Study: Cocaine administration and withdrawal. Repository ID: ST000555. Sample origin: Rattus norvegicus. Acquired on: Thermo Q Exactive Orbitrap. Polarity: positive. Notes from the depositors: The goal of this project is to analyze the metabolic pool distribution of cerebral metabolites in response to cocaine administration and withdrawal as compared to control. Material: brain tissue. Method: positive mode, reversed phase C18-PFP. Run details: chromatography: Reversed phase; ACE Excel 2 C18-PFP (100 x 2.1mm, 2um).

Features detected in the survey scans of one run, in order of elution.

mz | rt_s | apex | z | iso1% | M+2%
445.9 | 151 | 4.5e4 | - | - | -
443.6 | 151 | 4.3e4 | - | - | -
192.2 | 151 | 3.9e4 | - | - | -
548.9 | 151 | 3.8e4 | - | - | -
230.1 | 151 | 3.7e4 | - | - | -
381.1 | 151 | 3.6e4 | - | - | -
435.6 | 151 | 3.2e4 | - | - | -
639.7 | 151 | 3.2e4 | - | - | -
598.2 | 152 | 1.1e5 | - | - | -
335.0 | 152 | 1.1e5 | - | - | -
432.3 | 152 | 1.0e5 | - | - | -
557.6 | 152 | 9.9e4 | - | - | -
448.1 | 152 | 9.9e4 | - | - | -
433.1 | 152 | 9.7e4 | - | - | -
151.2 | 152 | 8.4e4 | - | - | -
452.3 | 152 | 7.4e4 | - | - | -
558.6 | 152 | 6.4e4 | - | - | -
591.5 | 152 | 6.2e4 | - | - | -
648.5 | 152 | 5.2e4 | - | - | -
348.1 | 152 | 4.5e4 | - | - | -
634.7 | 152 | 4.3e4 | - | - | -
440.9 | 152 | 4.1e4 | - | - | -
438.9 | 152 | 3.9e4 | - | - | -
349.2 | 152 | 3.6e4 | - | - | -
474.8 | 152 | 3.3e4 | - | - | -
636.8 | 152 | 3.2e4 | - | - | -
382.1 | 152 | 2.8e4 | - | - | -
364.8 | 152 | 8.0e4 | - | - | -
390.2 | 152 | 7.5e4 | - | - | -
577.0 | 152 | 7.3e4 | - | - | -
442.3 | 152 | 6.1e4 | - | - | -
571.9 | 152 | 5.9e4 | - | - | -
585.2 | 152 | 5.4e4 | - | - | -
565.0 | 152 | 4.0e4 | - | - | -
579.0 | 152 | 3.5e4 | - | - | -
389.2 | 152 | 3.3e4 | - | - | -
456.8 | 152 | 3.3e4 | - | - | -
334.1 | 152 | 3.1e4 | - | - | -
373.4 | 152 | 3.1e4 | - | - | -
435.1 | 152 | 3.0e4 | - | - | -
647.9 | 152 | 3.0e4 | - | - | -
574.9 | 153 | 1.2e5 | 1 | 56 | -
167.2 | 153 | 1.0e5 | - | - | -
596.9 | 153 | 9.5e4 | - | - | -
351.1 | 153 | 8.4e4 | - | - | -
585.9 | 153 | 6.2e4 | - | - | -
544.1 | 153 | 5.9e4 | 1 | 47 | -
583.0 | 153 | 4.8e4 | - | - | -
577.9 | 153 | 4.7e4 | - | - | -
586.9 | 153 | 4.5e4 | - | - | -
374.1 | 153 | 4.3e4 | - | - | -
645.1 | 153 | 4.0e4 | - | - | -
643.8 | 153 | 3.5e4 | - | - | -
582.0 | 153 | 3.5e4 | - | - | -
727.5 | 153 | 3.4e4 | - | - | -
541.7 | 153 | 3.2e4 | - | - | -
718.1 | 153 | 3.0e4 | 1 | 55 | -
717.3 | 153 | 2.9e4 | - | - | -
724.1 | 153 | 2.9e4 | - | - | -
657.2 | 153 | 2.8e4 | - | - | -
444.6 | 153 | 1.1e5 | - | - | -
643.2 | 153 | 7.2e4 | - | - | -
591.0 | 153 | 6.7e4 | - | - | -
588.7 | 153 | 4.7e4 | - | - | -
600.8 | 153 | 4.4e4 | - | - | -
688.6 | 153 | 4.3e4 | - | - | -
560.9 | 153 | 4.2e4 | 1 | 34 | -
658.2 | 153 | 4.1e4 | 1 | 51 | -
736.4 | 153 | 4.0e4 | 1 | 49 | -
689.5 | 153 | 3.4e4 | - | - | -
790.3 | 153 | 3.2e4 | 1 | 75 | -
675.5 | 153 | 3.1e4 | - | - | -
385.0 | 154 | 1.1e5 | - | - | -
110.2 | 154 | 6.8e4 | - | - | -
302.0 | 154 | 5.9e4 | 1 | 33 | -
383.9 | 154 | 5.2e4 | - | - | -
667.0 | 154 | 5.1e4 | 1 | 38 | -
609.0 | 154 | 4.5e4 | - | - | -
245.0 | 154 | 4.4e4 | - | - | -
453.4 | 154 | 4.3e4 | - | - | -
593.9 | 154 | 3.6e4 | - | - | -
774.9 | 154 | 3.5e4 | - | - | -
618.5 | 154 | 3.2e4 | - | - | -
665.8 | 154 | 3.0e4 | - | - | -
592.0 | 154 | 9.6e4 | 1 | 59 | -
400.8 | 154 | 7.3e4 | - | - | -
584.2 | 154 | 7.0e4 | - | - | -
652.6 | 154 | 6.4e4 | - | - | -
217.1 | 154 | 5.5e4 | - | - | -
622.8 | 154 | 4.6e4 | 1 | 60 | -
616.4 | 154 | 3.5e4 | - | - | -
325.1 | 154 | 3.4e4 | - | - | -
431.2 | 154 | 3.2e4 | - | - | -
638.3 | 154 | 3.2e4 | - | - | -
803.0 | 154 | 3.2e4 | - | - | -
605.0 | 154 | 3.1e4 | - | - | -
774.0 | 154 | 2.9e4 | - | - | -
384.4 | 154 | 2.8e4 | - | - | -
614.3 | 154 | 2.8e4 | - | - | -
611.9 | 155 | 5.3e4 | - | - | -
583.7 | 155 | 4.5e4 | - | - | -
291.3 | 155 | 3.7e4 | - | - | -
318.9 | 155 | 3.7e4 | - | - | -
666.2 | 155 | 3.4e4 | - | - | -
616.9 | 155 | 3.2e4 | - | - | -
706.5 | 155 | 3.2e4 | - | - | -
216.2 | 155 | 3.1e4 | - | - | -
785.0 | 155 | 2.9e4 | 1 | 68 | -
523.9 | 155 | 1.1e5 | 1 | 42 | -
481.2 | 155 | 6.4e4 | 1 | 29 | -
194.2 | 155 | 4.9e4 | - | - | -
612.4 | 155 | 4.9e4 | - | - | -
710.5 | 155 | 3.3e4 | - | - | -
399.1 | 155 | 1.2e5 | 1 | 31 | -
524.3 | 155 | 8.0e4 | - | - | -
598.9 | 155 | 7.7e4 | - | - | -
158.2 | 156 | 3.8e4 | - | - | -
213.0 | 156 | 3.1e4 | - | - | -
830.9 | 156 | 1.2e5 | 1 | 60 | 19
755.5 | 156 | 1.1e5 | - | - | -
607.3 | 156 | 6.0e4 | - | - | -
486.1 | 156 | 5.0e4 | - | - | -
442.6 | 156 | 4.8e4 | - | - | -
509.5 | 156 | 4.6e4 | - | - | -
947.5 | 156 | 4.2e4 | - | - | -
447.0 | 156 | 3.5e4 | 1 | 41 | -
809.4 | 156 | 3.2e4 | - | - | -
611.4 | 156 | 3.2e4 | - | - | -
712.8 | 156 | 2.9e4 | - | - | -
740.3 | 156 | 2.9e4 | - | - | -
413.4 | 156 | 9.2e4 | - | - | -
195.1 | 156 | 6.5e4 | - | - | -
311.3 | 156 | 5.3e4 | - | - | -
610.6 | 156 | 4.6e4 | - | - | -
312.3 | 156 | 4.2e4 | - | - | -
515.0 | 156 | 3.3e4 | - | - | -
453.8 | 157 | 1.0e5 | - | - | -
755.2 | 157 | 1.0e5 | - | - | -
717.4 | 157 | 8.3e4 | - | - | -
663.5 | 157 | 5.8e4 | - | - | -
956.0 | 157 | 5.1e4 | - | - | -
712.0 | 157 | 6.7e4 | - | - | -
569.4 | 157 | 3.7e4 | - | - | -
762.9 | 157 | 3.5e4 | - | - | -
595.4 | 157 | 3.0e4 | - | - | -
295.2 | 158 | 6.4e4 | - | - | -
570.0 | 158 | 4.5e4 | - | - | -
327.2 | 158 | 4.0e4 | - | - | -
900.2 | 158 | 3.4e4 | - | - | -
349.3 | 158 | 3.3e4 | - | - | -
725.0 | 158 | 1.2e5 | - | - | -
580.2 | 158 | 1.0e5 | 1 | 33 | -
209.1 | 158 | 6.6e4 | - | - | -
600.3 | 158 | 3.9e4 | - | - | -
966.2 | 158 | 3.6e4 | - | - | -
526.3 | 158 | 3.0e4 | - | - | -
720.5 | 158 | 7.0e4 | - | - | -
205.0 | 158 | 4.2e4 | - | - | -
182.1 | 158 | 3.3e4 | - | - | -
707.6 | 158 | 3.3e4 | - | - | -
719.7 | 158 | 3.0e4 | - | - | -
502.4 | 159 | 1.0e5 | 1 | 45 | -
784.4 | 159 | 3.6e4 | 1 | 46 | -
671.0 | 159 | 3.6e4 | - | - | -
595.9 | 159 | 3.6e4 | - | - | -
641.1 | 159 | 3.1e4 | - | - | -
794.3 | 159 | 2.8e4 | - | - | -
705.6 | 159 | 8.0e4 | 1 | 42 | -
80.3 | 159 | 3.7e4 | - | - | -
224.2 | 159 | 3.1e4 | - | - | -
267.9 | 160 | 1.1e5 | - | - | -
529.5 | 160 | 7.3e4 | - | - | -
212.2 | 160 | 5.5e4 | - | - | -
199.0 | 160 | 5.4e4 | - | - | -
699.4 | 160 | 5.1e4 | - | - | -
836.4 | 160 | 4.0e4 | 1 | 56 | -
251.1 | 160 | 1.0e5 | - | - | -
563.8 | 160 | 7.4e4 | 1 | 32 | -
95.4 | 160 | 7.2e4 | - | - | -
565.8 | 160 | 4.2e4 | - | - | -
539.7 | 160 | 4.1e4 | - | - | -
674.2 | 160 | 6.6e4 | 1 | 43 | -
718.5 | 160 | 4.8e4 | - | - | -
976.1 | 160 | 3.9e4 | - | - | -
751.3 | 160 | 3.6e4 | - | - | -
451.8 | 161 | 8.5e4 | - | - | -
597.8 | 161 | 5.8e4 | - | - | -
644.0 | 161 | 4.8e4 | - | - | -
588.0 | 161 | 4.3e4 | - | - | -
644.7 | 161 | 3.3e4 | - | - | -
645.8 | 161 | 3.3e4 | - | - | -
398.0 | 161 | 1.0e5 | - | - | -
348.0 | 161 | 8.2e4 | - | - | -
368.8 | 161 | 5.9e4 | - | - | -
722.7 | 161 | 4.7e4 | - | - | -
233.3 | 161 | 4.5e4 | - | - | -
156.2 | 161 | 4.0e4 | - | - | -
994.3 | 161 | 3.8e4 | - | - | -
367.1 | 161 | 3.5e4 | - | - | -
748.4 | 161 | 3.3e4 | - | - | -
